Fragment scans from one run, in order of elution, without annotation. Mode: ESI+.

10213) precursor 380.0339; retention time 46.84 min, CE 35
strong (>30%): 311.928

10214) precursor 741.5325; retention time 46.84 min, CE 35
strong (>30%): 600.493
medium (5-30%): 599.653

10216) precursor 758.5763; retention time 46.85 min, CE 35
strong (>30%): 575.417 502.383 496.369 478.164
medium (5-30%): 670.351 520.178 503.151 500.482 478.774 443.347
weak (<5%): 602.256

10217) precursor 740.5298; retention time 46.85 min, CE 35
strong (>30%): 599.391

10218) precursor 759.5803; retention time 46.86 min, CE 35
strong (>30%): 503.324 502.220 497.465 479.307
medium (5-30%): 742.760 740.957 699.347 696.523 674.846 626.977 600.408 599.179 576.212 555.193 520.137 519.060 496.487 481.167 478.374 319.321 253.282 222.962

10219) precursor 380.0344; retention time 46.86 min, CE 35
strong (>30%): 311.984

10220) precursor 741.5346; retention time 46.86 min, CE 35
strong (>30%): 600.387

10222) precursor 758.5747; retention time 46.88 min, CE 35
strong (>30%): 502.371 496.502 478.503
medium (5-30%): 739.154 617.647 575.759 477.898 424.264 340.740 266.896
weak (<5%): 740.116 586.315 555.103 283.351

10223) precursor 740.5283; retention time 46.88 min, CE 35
strong (>30%): 599.397

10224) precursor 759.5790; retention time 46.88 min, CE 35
strong (>30%): 503.517 502.420 497.324 496.364 478.355
medium (5-30%): 739.446 737.427 631.084 599.195 586.812 576.562 575.815 520.447 519.567 509.337 491.415 481.434 479.245 444.435 335.240
weak (<5%): 742.128 516.802

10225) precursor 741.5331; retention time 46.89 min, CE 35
strong (>30%): 600.414 599.413

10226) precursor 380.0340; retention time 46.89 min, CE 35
strong (>30%): 311.952

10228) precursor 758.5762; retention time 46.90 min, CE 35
strong (>30%): 575.748 502.208 496.483 478.196
medium (5-30%): 741.103 637.332 621.789 599.320 518.868 506.173 504.810 499.704 491.279 407.382 355.001 319.183 265.149
weak (<5%): 525.489 429.016 275.250

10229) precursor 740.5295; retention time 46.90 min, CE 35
strong (>30%): 599.400

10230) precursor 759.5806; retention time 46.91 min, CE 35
strong (>30%): 741.489 703.264 587.089 502.662 497.462 496.306 479.400 478.308 230.946
medium (5-30%): 745.627 732.124 695.554 639.219 602.167 599.560 575.385 553.613 481.440 471.864 460.477 455.145 319.267

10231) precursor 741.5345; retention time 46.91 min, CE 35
strong (>30%): 600.429
medium (5-30%): 599.599

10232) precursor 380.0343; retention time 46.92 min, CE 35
strong (>30%): 311.949

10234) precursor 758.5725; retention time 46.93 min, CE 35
strong (>30%): 502.333 496.125 478.187
medium (5-30%): 740.291 599.418 575.420 535.471 520.127 476.384 415.070
weak (<5%): 455.545

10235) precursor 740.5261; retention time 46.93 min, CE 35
strong (>30%): 599.355

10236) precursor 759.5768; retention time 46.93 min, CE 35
strong (>30%): 618.415 502.444 497.519 496.475 478.359
medium (5-30%): 741.760 716.423 661.566 631.118 603.848 602.528 599.492 576.726 533.348 520.309 503.446 479.502 472.130 460.992 424.276 319.126 281.176

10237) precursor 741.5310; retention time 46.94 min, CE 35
strong (>30%): 600.443
medium (5-30%): 599.583

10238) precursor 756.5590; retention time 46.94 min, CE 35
strong (>30%): 741.612 615.479 500.491 496.217 494.432 478.152 476.325 469.547
medium (5-30%): 738.802 722.211 715.634 628.960 609.427 573.368 323.312

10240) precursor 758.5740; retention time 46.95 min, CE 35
strong (>30%): 502.151 496.288 478.337 460.881
medium (5-30%): 740.372 699.429 635.307 617.420 575.435 547.360 529.371 479.492 458.708 281.173 258.103

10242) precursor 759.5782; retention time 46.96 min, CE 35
strong (>30%): 618.732 502.476 496.473 478.083
medium (5-30%): 586.985 576.344 575.350 553.322 549.409 509.467 503.492 497.440 481.172 479.360 412.412 363.229 265.972
weak (<5%): 678.384 599.170 459.684 318.080 280.783

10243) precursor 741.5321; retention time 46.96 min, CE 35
strong (>30%): 600.373

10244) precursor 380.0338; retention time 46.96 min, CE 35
strong (>30%): 311.912

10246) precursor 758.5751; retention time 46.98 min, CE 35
strong (>30%): 501.957 496.358 478.452
medium (5-30%): 687.205 633.366 631.313 616.476 600.636 575.481 573.543 555.034 526.640

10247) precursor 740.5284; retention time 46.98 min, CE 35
strong (>30%): 599.400

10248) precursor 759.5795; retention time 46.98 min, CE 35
strong (>30%): 618.872 502.440 496.488 478.312
medium (5-30%): 717.546 630.947 616.186 608.487 596.350 576.357 575.434 521.241 503.353 497.582 481.189 479.119 467.399 428.845 366.160 325.198 282.223 261.812

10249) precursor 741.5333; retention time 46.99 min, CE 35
strong (>30%): 600.465
medium (5-30%): 599.564

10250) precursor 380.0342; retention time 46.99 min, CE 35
strong (>30%): 311.954

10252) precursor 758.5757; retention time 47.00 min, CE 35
strong (>30%): 502.367 496.351 478.362
medium (5-30%): 740.614 632.736 582.160 575.456 554.875 501.231 482.794 366.258 295.172 281.109

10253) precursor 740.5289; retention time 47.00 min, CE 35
strong (>30%): 599.365

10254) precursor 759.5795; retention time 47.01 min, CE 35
strong (>30%): 639.259 619.147 503.262 502.340 497.458 496.454 479.564 478.349
medium (5-30%): 741.407 709.403 630.981 608.945 599.378 597.250 575.446 531.095 520.623 501.122 481.132 441.934 353.128 295.104

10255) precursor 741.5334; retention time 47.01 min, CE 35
strong (>30%): 600.363

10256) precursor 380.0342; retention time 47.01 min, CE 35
strong (>30%): 311.967

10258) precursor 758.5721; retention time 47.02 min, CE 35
strong (>30%): 617.417 502.167 496.255 478.403 458.450 320.308
medium (5-30%): 514.146 500.205 345.146 318.968

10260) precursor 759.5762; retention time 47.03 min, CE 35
strong (>30%): 503.550 502.419 496.438 478.452
medium (5-30%): 722.924 717.797 631.142 618.911 599.347 589.053 586.863 562.724 555.165 520.355 500.373 479.234 471.948 443.396 327.066 325.025 319.255
weak (<5%): 531.422

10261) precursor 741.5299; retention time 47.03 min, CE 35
strong (>30%): 600.447
medium (5-30%): 599.431

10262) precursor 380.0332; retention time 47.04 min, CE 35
strong (>30%): 311.923

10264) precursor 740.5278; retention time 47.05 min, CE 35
strong (>30%): 599.362

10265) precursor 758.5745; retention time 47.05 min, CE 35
strong (>30%): 629.113 573.337 502.283 496.474 478.308 445.191
medium (5-30%): 715.107 699.258 603.721 575.676 574.018 520.301 505.307 495.837 448.249 312.740 280.994
weak (<5%): 510.038 469.040

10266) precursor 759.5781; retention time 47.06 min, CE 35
strong (>30%): 503.464 502.667 497.407 496.207 478.565
medium (5-30%): 630.673 630.040 599.600 578.006 576.037 555.507 533.354 521.253 520.443 501.354 500.332 479.508 471.026 444.403
weak (<5%): 644.996 561.052 436.089

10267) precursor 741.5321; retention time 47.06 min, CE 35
strong (>30%): 600.474
medium (5-30%): 599.693

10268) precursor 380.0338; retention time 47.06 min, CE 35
strong (>30%): 311.943

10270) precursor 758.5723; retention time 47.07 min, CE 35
strong (>30%): 502.351 496.296 478.419
medium (5-30%): 740.038 630.169 617.700 616.575 611.148 575.256 501.285 461.399 350.145 319.171 281.232 258.057 223.092
weak (<5%): 740.837

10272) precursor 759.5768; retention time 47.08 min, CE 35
strong (>30%): 751.746 740.493 734.967 620.290 574.487 503.380 502.159 497.690 478.463 455.172 443.278
medium (5-30%): 601.385 599.785 598.951 573.863 525.501 498.312 496.271 429.523 300.038 281.287 213.159

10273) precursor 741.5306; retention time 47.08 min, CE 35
strong (>30%): 600.431
medium (5-30%): 599.435

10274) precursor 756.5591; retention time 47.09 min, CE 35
strong (>30%): 720.089 691.130 615.307 614.424 500.404 496.415 478.396
medium (5-30%): 739.289 695.232 642.428 640.631 638.547 627.680 613.398 599.545 573.522 545.316 518.396 502.570 454.857 402.169 349.179

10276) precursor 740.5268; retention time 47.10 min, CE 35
strong (>30%): 599.394

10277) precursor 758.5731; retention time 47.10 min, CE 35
strong (>30%): 502.489 496.500 478.475
medium (5-30%): 740.789 712.264 668.590 600.459 575.446 574.054 520.526 503.268 500.106 479.450 421.974
weak (<5%): 672.091 616.372 559.146 501.407 248.894

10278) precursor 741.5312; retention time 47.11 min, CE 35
strong (>30%): 600.462 599.592

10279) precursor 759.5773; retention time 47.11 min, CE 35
strong (>30%): 599.650 503.293 502.580 497.263 496.460 478.382
medium (5-30%): 680.474 639.484 630.826 618.155 597.927 575.626 561.599 524.409 520.433 462.250 453.422 443.081 421.303 415.379 319.316 262.306

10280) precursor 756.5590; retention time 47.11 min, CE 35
strong (>30%): 614.557 500.377 478.471
medium (5-30%): 738.748 737.480 670.099 615.448 599.548 597.695 559.505 520.329 518.068 503.268 502.604 499.536 496.185 471.079 441.399 363.409 333.106
weak (<5%): 622.594 443.378

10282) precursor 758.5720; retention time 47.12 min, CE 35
strong (>30%): 573.138 535.328 520.193 502.418 501.358 496.369 478.368 455.004
medium (5-30%): 617.627 602.226 599.206 523.372 391.312 341.073

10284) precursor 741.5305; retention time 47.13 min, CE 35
strong (>30%): 600.328

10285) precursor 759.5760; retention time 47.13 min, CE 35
strong (>30%): 599.392 502.217 496.210 478.351
medium (5-30%): 741.284 697.079 618.460 555.052 521.129 520.375 515.323 503.335 497.320 479.424 319.269
weak (<5%): 729.466 658.358 639.469 576.565 575.614 442.398 400.479

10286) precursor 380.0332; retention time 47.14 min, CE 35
strong (>30%): 311.896

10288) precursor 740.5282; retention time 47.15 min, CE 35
strong (>30%): 599.408

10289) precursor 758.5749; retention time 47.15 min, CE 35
strong (>30%): 617.356 502.158 496.265 478.341
medium (5-30%): 599.095 584.223 563.309 520.271 502.760 487.142 480.133 479.314 469.930 281.207
weak (<5%): 572.969 497.436

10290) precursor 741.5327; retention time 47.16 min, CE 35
strong (>30%): 600.480 599.874

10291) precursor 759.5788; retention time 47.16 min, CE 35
strong (>30%): 639.249 630.002 600.095 599.462 576.234 503.408 497.550 496.307 479.426 478.672
medium (5-30%): 740.853 715.288 661.489 610.371 579.308 574.555 471.143 326.964 281.136 263.201 261.306 255.232

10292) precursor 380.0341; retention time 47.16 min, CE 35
strong (>30%): 311.953

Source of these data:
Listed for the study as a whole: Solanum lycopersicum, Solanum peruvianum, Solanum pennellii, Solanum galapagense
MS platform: LTQ-FT (Thermo Fisher Scientific)
Sample: tissue: fruit; organism: Solanum habrochaites; cultivar: LA1777
Study: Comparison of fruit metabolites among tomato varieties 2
